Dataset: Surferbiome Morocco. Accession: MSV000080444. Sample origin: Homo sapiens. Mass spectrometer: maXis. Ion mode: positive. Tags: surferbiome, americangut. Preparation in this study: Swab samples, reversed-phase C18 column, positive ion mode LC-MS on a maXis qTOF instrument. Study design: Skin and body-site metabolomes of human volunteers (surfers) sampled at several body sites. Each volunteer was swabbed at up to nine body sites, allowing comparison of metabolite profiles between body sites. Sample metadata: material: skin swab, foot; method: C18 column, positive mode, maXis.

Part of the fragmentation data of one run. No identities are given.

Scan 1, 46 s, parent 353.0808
strong (>30%): 353.079
medium (5-30%): 172.878 143.103 344.817 234.193 315.068 351.211 115.962 341.874 311.378 266.870 113.072 268.851 305.934

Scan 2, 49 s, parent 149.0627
strong (>30%): 149.063
medium (5-30%): 105.036 106.040 113.061
weak (<5%): 113.963 133.097 87.861 139.059 129.038 81.995 132.003 131.076 124.943 99.080

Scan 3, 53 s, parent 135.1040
strong (>30%): 135.105 89.061
medium (5-30%): 113.061 118.093

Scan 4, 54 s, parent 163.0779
strong (>30%): 163.079
medium (5-30%): 105.037 123.048 105.064 140.047 134.009 131.048 122.062 104.872 139.986 127.076
weak (<5%): 106.104

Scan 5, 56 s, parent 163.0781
strong (>30%): 163.080 105.035
medium (5-30%): 129.058 160.109 139.040 152.039 144.990 106.039 117.072 143.006 105.070 139.995 127.152 138.986

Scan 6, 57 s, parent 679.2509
strong (>30%): 365.138 337.105 366.139
medium (5-30%): 338.105 367.150
weak (<5%): 329.008 197.779 309.018 339.331 357.082 504.280 281.039 531.199 344.161

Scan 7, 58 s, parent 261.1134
strong (>30%): 261.111 237.067
medium (5-30%): 143.108 130.051 86.060 155.079 211.058 243.163 207.151 223.028 197.005 183.138 227.166 111.049

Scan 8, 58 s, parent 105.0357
strong (>30%): 105.037
medium (5-30%): 81.038 98.057
weak (<5%): 76.959

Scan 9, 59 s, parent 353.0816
strong (>30%): 353.081 274.137 114.093 219.057 105.033 266.042 139.038 173.079 239.132 183.096 293.218 117.093 169.073 262.011

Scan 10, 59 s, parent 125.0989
strong (>30%): 125.099 102.036 106.947 84.960
medium (5-30%): 83.089

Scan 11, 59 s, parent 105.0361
strong (>30%): 105.037
medium (5-30%): 95.054
weak (<5%): 77.039

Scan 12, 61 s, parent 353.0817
strong (>30%): 353.078 183.109 165.087 143.110 168.035 115.080 240.074 325.101 101.066 179.106 337.131 351.117 195.063 162.128

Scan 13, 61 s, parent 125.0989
strong (>30%): 125.099 84.960 107.086 105.072 79.055 97.067
medium (5-30%): 83.053 80.087

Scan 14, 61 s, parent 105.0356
strong (>30%): 105.035
medium (5-30%): 81.040 80.940

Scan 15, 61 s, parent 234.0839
strong (>30%): 234.085 199.099 175.149 101.068
medium (5-30%): 220.058 83.055 208.057 199.070 106.036 96.097 204.110 199.151 215.085 201.148

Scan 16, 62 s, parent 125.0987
strong (>30%): 125.097 116.005 97.078 83.044 102.976 101.032 83.057
medium (5-30%): 107.093 84.959

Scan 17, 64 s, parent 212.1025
strong (>30%): 149.063 105.036
medium (5-30%): 150.067 125.061 149.025 209.968 81.975 114.097 152.041 146.036 182.087 122.034 109.060 151.065

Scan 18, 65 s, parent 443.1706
strong (>30%): 233.079
medium (5-30%): 95.086 234.089 214.069 132.108 132.081 296.803 86.108 100.117 300.155 261.047 188.074 227.099 296.046

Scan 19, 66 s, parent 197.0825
strong (>30%): 113.063 108.863 168.110 93.072 160.993 155.079 179.069 82.027 97.070 154.967 133.104 181.053 138.125 187.043

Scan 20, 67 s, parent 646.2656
strong (>30%): 315.125 149.061 332.150
medium (5-30%): 337.106 150.061 316.127 365.128 314.905 568.146 242.900 449.098 582.104 355.068 475.024

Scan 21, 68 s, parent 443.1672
strong (>30%): 233.082 132.103
medium (5-30%): 343.032 334.101 368.822 186.090 285.075 132.127 174.127 397.046 164.077 163.073 235.762 242.039

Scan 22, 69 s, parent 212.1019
strong (>30%): 149.063 105.037
medium (5-30%): 150.065 106.040 195.069 123.053 151.070 153.093 193.124
weak (<5%): 165.059 150.095 151.038 191.052 135.047

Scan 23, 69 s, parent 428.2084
strong (>30%): 114.094 149.064 105.035 131.055 348.113 217.078 342.157 313.163 167.065 210.083 244.094 229.048 176.918 254.099

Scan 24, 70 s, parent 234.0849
strong (>30%): 234.083 219.080 120.873 173.066 205.051 194.092 197.078 113.099 126.964 193.088 109.104 193.040 217.119 231.071

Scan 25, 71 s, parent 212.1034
strong (>30%): 149.062 105.037
medium (5-30%): 150.066 106.040 143.997 165.053 99.044 193.120 151.065 125.986 153.092 151.961
weak (<5%): 196.109 165.144

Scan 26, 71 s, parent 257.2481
strong (>30%): 163.076 239.152 250.056 215.029 197.020 173.809 125.101 160.072 164.154 177.119 248.091 240.155 241.103 105.036

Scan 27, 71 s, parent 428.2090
strong (>30%): 114.096 149.064 192.037 183.102 116.070 232.042 260.017 334.097 265.148 202.054 184.102 105.035 284.083 233.178

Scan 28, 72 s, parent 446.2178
strong (>30%): 132.104 337.104 399.080 267.054 149.060 339.101 410.261 334.097 160.992 268.079 285.065 225.049
medium (5-30%): 233.081 216.034

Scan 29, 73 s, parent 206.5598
strong (>30%): 105.036 188.074 151.081 179.006 76.985 123.080 146.065 160.998 196.080 129.026 195.051 129.058 106.036 107.090

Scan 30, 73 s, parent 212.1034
strong (>30%): 149.062 105.036
medium (5-30%): 150.066 177.091
weak (<5%): 134.136 149.102 163.005 195.083 99.045 144.005 174.993 95.053 141.108 106.040

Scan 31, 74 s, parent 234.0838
strong (>30%): 234.084 179.112 109.073 79.975 125.098 160.998 199.154 191.060 105.035 196.041 93.068 191.982
medium (5-30%): 181.128 231.984

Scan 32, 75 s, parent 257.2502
strong (>30%): 239.154 105.035 248.083 136.904 117.149 257.253 164.077 229.135 77.044 196.097 240.153 170.061 239.092 239.130

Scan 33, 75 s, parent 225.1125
strong (>30%): 225.110 141.959 114.101 206.040 149.098 167.070 170.061 207.057 210.086 142.934 97.993
medium (5-30%): 149.061 207.139 209.165

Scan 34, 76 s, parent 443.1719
strong (>30%): 233.081 132.106 234.093
medium (5-30%): 399.085 267.175 104.072 334.097 261.111 232.078 273.193 294.220 233.121 133.954 209.013

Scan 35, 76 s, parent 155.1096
strong (>30%): 105.035 141.032 155.107 137.102 132.049 80.947 137.062 81.069 95.085 116.001 109.065 139.082 95.054 91.054

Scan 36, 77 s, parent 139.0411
strong (>30%): 139.043 111.048 97.067
medium (5-30%): 93.040 117.979 93.072 112.074 136.997 116.027 137.013 121.972 122.898

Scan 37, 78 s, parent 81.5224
strong (>30%): 79.018

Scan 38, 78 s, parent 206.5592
strong (>30%): 105.035 187.097 123.083 195.051 160.994 103.058 103.993 205.026 155.111 189.114 161.130 204.053 135.121
medium (5-30%): 155.091

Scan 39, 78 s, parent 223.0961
strong (>30%): 223.096 159.971 125.072 150.102 111.087
medium (5-30%): 214.107 176.102 159.112 143.112 217.078 137.113 161.135 171.933 183.103

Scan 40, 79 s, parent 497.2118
strong (>30%): 337.107 338.108
medium (5-30%): 281.103 339.107 207.003 185.078 185.120 311.109 154.060 181.096 247.278 283.025 292.082 187.091

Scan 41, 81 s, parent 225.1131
strong (>30%): 225.116 207.142 157.040 194.061 129.058 131.098 144.001 195.068
medium (5-30%): 84.960 207.106 165.064 183.094 123.081 167.114

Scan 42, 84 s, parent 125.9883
strong (>30%): 97.105 84.960 83.053

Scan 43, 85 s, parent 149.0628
strong (>30%): 149.063
medium (5-30%): 105.037
weak (<5%): 107.052 82.070 133.040 106.040 114.974 89.919 78.875 147.049 104.946 138.920 112.106 131.969

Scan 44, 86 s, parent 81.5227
strong (>30%): 79.021

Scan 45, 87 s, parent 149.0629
strong (>30%): 149.062
medium (5-30%): 105.036
weak (<5%): 106.041 122.045 92.991 146.110 134.044 136.959 131.075 131.137 146.052 93.119 113.059 87.045

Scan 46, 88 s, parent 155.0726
strong (>30%): 155.074 123.019 153.068 143.044 114.091 97.070 84.054 105.037 109.114 127.040 137.064 109.066 138.062 137.096

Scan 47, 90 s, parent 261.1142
strong (>30%): 242.083 121.104 167.076 143.120 207.155 227.084 129.110 161.094 243.033 169.089 184.988 109.106 249.042 153.068

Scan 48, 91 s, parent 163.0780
strong (>30%): 163.079 105.036
medium (5-30%): 151.058 138.986 81.070 91.058 121.996 123.047 142.033 125.992 95.088 159.971 147.046 160.809

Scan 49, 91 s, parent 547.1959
strong (>30%): 337.107
medium (5-30%): 338.110 233.081 339.118
weak (<5%): 149.066 264.104 517.169 365.146 340.167 337.054 388.815 195.107 234.088 311.143

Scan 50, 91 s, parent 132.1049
strong (>30%): 132.105 86.099
medium (5-30%): 110.013 121.032 87.049 113.968 75.027 84.962

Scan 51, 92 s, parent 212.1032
strong (>30%): 149.062 105.036
medium (5-30%): 150.067 195.106 167.109 106.042 142.023 179.069 118.128 76.015 149.093
weak (<5%): 159.082 195.130 194.120

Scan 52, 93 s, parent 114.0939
strong (>30%): 114.095
medium (5-30%): 97.065 80.066 103.010

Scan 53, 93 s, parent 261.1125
strong (>30%): 105.035 238.156 227.093 121.104 216.783 207.160 246.139 225.085 225.157 167.109 201.035 127.116 245.142 249.026

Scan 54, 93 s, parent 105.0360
strong (>30%): 105.037
medium (5-30%): 81.017

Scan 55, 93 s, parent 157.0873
strong (>30%): 157.090 111.080 130.006 116.010 154.063 97.072 125.004 111.862 95.090 140.037 133.035
medium (5-30%): 81.069 84.871 139.078

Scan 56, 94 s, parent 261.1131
strong (>30%): 261.114
medium (5-30%): 208.103 240.138 95.055 101.062 153.093 185.053 157.023 142.097 213.082 139.085 206.140 106.042 200.058

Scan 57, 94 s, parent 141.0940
strong (>30%): 141.094 97.067 95.086 126.030 97.969 98.071 111.010 96.093 80.947 95.050 113.963 75.947 97.995 113.100

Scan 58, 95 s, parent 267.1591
strong (>30%): 250.150 117.057 141.082 251.135 95.052 249.133 223.079 165.085 123.123 125.070 177.159 183.175 179.072 198.184

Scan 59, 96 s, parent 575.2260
strong (>30%): 337.107 365.139 261.111 366.142
medium (5-30%): 338.105 367.134 371.109 381.151 225.049 322.215 313.131 328.943 233.085 265.151

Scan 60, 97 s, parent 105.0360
strong (>30%): 105.036
medium (5-30%): 102.561 101.531 95.052 93.242
